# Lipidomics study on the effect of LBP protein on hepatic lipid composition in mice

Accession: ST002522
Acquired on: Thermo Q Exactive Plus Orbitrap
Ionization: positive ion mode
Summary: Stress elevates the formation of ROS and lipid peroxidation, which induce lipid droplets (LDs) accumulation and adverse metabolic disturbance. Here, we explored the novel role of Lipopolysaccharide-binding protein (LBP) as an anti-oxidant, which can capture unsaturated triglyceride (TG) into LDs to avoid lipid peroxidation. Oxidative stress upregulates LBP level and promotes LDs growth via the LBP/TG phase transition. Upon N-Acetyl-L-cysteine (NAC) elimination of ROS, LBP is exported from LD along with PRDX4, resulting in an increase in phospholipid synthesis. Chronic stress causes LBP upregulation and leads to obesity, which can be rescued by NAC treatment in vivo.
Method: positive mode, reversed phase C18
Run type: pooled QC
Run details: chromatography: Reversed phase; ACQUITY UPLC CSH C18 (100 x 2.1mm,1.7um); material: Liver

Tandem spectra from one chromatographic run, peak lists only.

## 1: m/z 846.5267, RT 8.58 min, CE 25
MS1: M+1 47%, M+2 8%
787.487	2
778.539	100
719.465	55
663.520	2
595.472	86
573.490	13
500.314	4
478.331	2
463.223	3
313.274	2
184.074	8
146.982	29
86.097	14

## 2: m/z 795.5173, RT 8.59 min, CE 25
736.443	3
185.078	11
184.074	100
162.956	2
125.000	3
86.097	6

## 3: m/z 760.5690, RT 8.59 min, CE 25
717.450	33
637.483	5
619.472	100
597.490	14
575.507	3
461.209	4
415.223	3
313.275	8
187.082	9
186.079	43
185.078	40
184.074	95
164.009	45
145.999	2
125.001	3
120.967	23
86.097	5

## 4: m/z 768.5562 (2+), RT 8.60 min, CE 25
768.553	19
709.473	4
599.505	5
585.479	5
500.316	3
184.074	100
146.982	4
86.097	4

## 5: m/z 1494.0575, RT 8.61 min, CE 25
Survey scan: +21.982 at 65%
779.543	4
778.537	4
756.557	27
719.465	2
596.476	3
595.473	3
184.074	100
146.982	2
86.097	4

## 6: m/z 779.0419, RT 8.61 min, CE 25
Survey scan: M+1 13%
719.465	49
595.471	100
573.490	15
463.223	4
313.274	4
146.982	50
86.097	19

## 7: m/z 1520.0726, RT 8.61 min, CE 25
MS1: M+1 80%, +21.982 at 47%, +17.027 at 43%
782.574	2
780.545	2
779.541	3
778.538	4
756.556	21
719.461	2
596.473	2
595.471	4
500.316	3
198.090	2
184.074	100
146.982	4
86.097	7

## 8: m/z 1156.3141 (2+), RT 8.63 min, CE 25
1535.070	3
1534.070	4
779.542	23
778.707	2
778.539	100
720.466	8
719.465	42
596.476	9
595.472	56
573.489	7
500.318	2
478.330	2
301.546	7
198.090	2
184.074	7
146.982	17
86.502	4
86.097	12

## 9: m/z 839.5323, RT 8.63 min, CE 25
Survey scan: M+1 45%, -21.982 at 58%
839.530	25
663.499	100
550.330	5
500.311	2
478.330	3
407.257	3
351.231	4
313.272	3
184.074	7
102.129	2
86.097	4

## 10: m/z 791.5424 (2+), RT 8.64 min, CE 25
1546.908	3
1239.749	4
988.555	3
804.552	10
778.529	11
745.485	6
732.466	10
719.459	8
650.526	72
649.520	9
621.487	7
608.474	15
602.524	33
599.515	3
595.473	10
497.561	3
478.332	4
341.181	3
301.549	9
185.077	10
184.074	100
146.983	13
133.705	3
130.768	4
95.086	4
93.071	3
86.097	11
81.071	4

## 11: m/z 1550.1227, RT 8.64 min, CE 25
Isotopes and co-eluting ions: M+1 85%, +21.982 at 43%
1550.121	3
806.572	12
744.557	11
198.090	2
184.074	100
86.097	4

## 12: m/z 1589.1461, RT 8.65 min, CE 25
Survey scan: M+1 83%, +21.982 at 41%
807.574	2
806.572	9
782.572	8
198.090	2
185.077	2
184.074	100
86.097	5

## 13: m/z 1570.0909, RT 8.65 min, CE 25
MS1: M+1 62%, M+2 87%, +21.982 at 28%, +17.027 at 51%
806.573	25
184.074	100
86.097	3

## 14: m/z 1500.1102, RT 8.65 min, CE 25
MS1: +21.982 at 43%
1500.116	2
757.559	3
756.557	11
745.560	3
744.557	10
185.078	3
184.074	100
86.097	4

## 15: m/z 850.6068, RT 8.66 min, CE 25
850.595	6
806.573	4
590.525	12
577.519	3
184.074	100
125.001	2
86.097	4

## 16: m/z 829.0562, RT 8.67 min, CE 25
769.480	44
645.487	100
623.506	12
513.239	3
146.982	27
86.097	15

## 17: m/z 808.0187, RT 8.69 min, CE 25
185.077	12
184.074	100
125.001	2
86.097	4

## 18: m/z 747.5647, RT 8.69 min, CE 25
747.563	7
575.499	2
187.082	2
186.079	26
185.078	39
184.074	100
125.001	3
86.097	6

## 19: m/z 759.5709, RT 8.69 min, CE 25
759.568	10
299.064	3
187.083	3
186.079	26
185.078	35
184.074	100
125.001	3
86.097	6

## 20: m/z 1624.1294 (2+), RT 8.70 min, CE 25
1634.114	3
1624.129	2
1613.142	3
1612.135	4
1221.324	2
1220.836	8
1220.346	6
1092.724	2
1092.220	2
829.556	14
828.553	47
820.587	6
807.575	8
806.572	27
770.483	6
769.480	25
646.491	6
645.488	28
623.506	5
551.336	4
550.331	24
478.331	12
198.090	16
185.077	2
184.074	100
146.982	4
104.108	2
86.097	16

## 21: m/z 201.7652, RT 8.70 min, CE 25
133.944	67
87.638	100

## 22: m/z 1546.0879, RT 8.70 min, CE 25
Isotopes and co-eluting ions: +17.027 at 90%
807.576	3
806.573	22
184.074	100
86.097	3

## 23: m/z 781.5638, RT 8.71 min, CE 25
781.560	7
185.078	13
184.074	100
125.001	3
86.097	5

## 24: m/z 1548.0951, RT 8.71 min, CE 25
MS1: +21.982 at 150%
808.579	2
807.576	13
806.573	10
185.077	8
184.074	100
125.000	2
86.097	3

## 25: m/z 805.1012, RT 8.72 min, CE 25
745.479	4
621.489	16
278.728	3
184.074	100
146.983	5
125.000	3
115.054	3
102.005	2
96.004	2
86.097	6

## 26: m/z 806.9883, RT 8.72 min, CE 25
184.074	100
125.000	3
86.097	6

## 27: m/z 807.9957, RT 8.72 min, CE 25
185.077	13
184.074	100
125.001	3
86.097	5

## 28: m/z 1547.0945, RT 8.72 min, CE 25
807.575	8
806.572	19
185.077	3
184.074	100
86.097	3

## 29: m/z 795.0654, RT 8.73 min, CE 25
184.074	100
125.000	3
86.097	5

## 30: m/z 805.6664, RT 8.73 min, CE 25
702.492	100
684.951	86
668.790	93
114.008	80
101.933	84

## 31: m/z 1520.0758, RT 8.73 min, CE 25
806.573	27
184.074	100
86.097	2

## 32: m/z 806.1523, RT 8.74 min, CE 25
472.530	7
184.074	100
169.040	7
125.001	10

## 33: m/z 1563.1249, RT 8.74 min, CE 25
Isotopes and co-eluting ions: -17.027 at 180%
1563.120	2
807.575	3
806.572	10
757.560	3
756.557	9
185.077	3
184.074	100
86.097	4

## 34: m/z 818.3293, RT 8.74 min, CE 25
806.572	5
770.479	4
769.481	12
646.495	6
645.489	22
624.508	3
623.504	4
551.334	6
550.332	31
478.331	16
194.059	13
185.078	5
184.074	100
146.982	7
125.001	3
96.082	5
86.097	18

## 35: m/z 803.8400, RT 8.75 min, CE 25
662.523	62
620.467	10
550.999	7
337.991	6
260.799	8
185.078	7
184.074	100
182.897	6
146.983	6

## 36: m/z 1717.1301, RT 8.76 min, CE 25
806.572	24
184.074	100
86.097	4

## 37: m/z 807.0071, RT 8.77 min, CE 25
184.074	100
125.000	3
86.097	5

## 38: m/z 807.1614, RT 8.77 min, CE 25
184.074	100
125.000	3
86.097	5

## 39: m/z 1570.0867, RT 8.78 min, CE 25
855.572	2
830.559	3
829.557	12
828.553	11
806.572	20
770.485	7
769.481	8
646.491	10
645.488	11
184.074	100
146.982	4
86.097	6

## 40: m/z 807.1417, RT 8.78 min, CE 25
184.074	100
125.000	3
86.097	5

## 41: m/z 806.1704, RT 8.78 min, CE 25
184.074	100
125.001	2
86.097	4

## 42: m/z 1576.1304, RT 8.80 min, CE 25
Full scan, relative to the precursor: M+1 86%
1576.129	3
834.595	2
832.583	2
806.572	8
770.577	7
671.504	2
666.487	2
198.090	3
185.078	5
184.074	100
86.097	6

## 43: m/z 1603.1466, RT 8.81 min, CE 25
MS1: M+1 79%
833.591	3
832.588	10
770.573	9
198.090	2
185.077	3
184.074	100
86.097	5

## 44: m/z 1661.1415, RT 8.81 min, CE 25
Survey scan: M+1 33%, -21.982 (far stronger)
855.574	18
854.570	89
846.607	3
829.559	17
828.555	89
820.587	3
796.500	11
795.497	59
770.483	11
769.481	58
672.507	20
671.504	100
649.523	8
646.492	17
645.488	96
623.506	10
550.330	3
513.240	5
198.090	12
184.074	14
146.982	40
94.949	2
92.058	3
86.097	39

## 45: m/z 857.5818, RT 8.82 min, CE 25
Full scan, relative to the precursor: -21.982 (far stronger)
857.580	54
798.506	60
797.503	26
796.501	3
674.514	100
673.510	68
672.507	32
671.502	6
652.534	9
651.529	6
650.524	3
514.245	3
184.074	17
148.987	7
147.986	4
146.982	45
87.101	7
86.097	26
81.071	2

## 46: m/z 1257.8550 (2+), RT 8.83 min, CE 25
1660.137	3
1257.838	4
855.573	23
854.570	100
829.557	12
828.554	52
796.500	14
795.496	63
770.486	7
769.481	33
672.508	18
671.504	83
649.524	7
646.490	8
645.488	41
623.499	3
550.333	2
513.240	3
301.559	4
198.090	4
184.074	8
146.982	21
104.107	2
94.949	3
86.097	22

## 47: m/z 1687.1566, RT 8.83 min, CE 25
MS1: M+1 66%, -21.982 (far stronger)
855.573	20
854.570	90
846.604	3
796.500	11
795.496	60
672.507	19
671.503	100
649.521	8
513.239	2
198.090	6
184.074	6
146.982	18
94.948	2
86.097	20

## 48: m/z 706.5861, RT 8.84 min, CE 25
186.078	3
185.077	4
184.074	100
86.097	4

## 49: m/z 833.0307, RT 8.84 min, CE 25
184.074	100
125.000	3
86.097	5

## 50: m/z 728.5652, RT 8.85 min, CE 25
669.448	62
668.493	7
545.449	66
544.499	10
543.497	6
523.474	41
441.239	3
413.208	3
211.206	3
184.074	3
146.982	100
95.086	3
86.097	28
80.944	2

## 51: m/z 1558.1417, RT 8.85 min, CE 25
1558.123	3
855.574	15
854.570	58
854.384	2
832.583	2
806.572	9
796.502	9
795.495	33
726.562	20
725.560	94
672.508	14
671.504	54
667.490	19
666.486	100
649.522	5
543.497	15
542.493	84
502.500	2
301.538	3
198.090	9
185.077	2
184.074	89
146.982	20
104.108	7
86.097	33
80.615	3
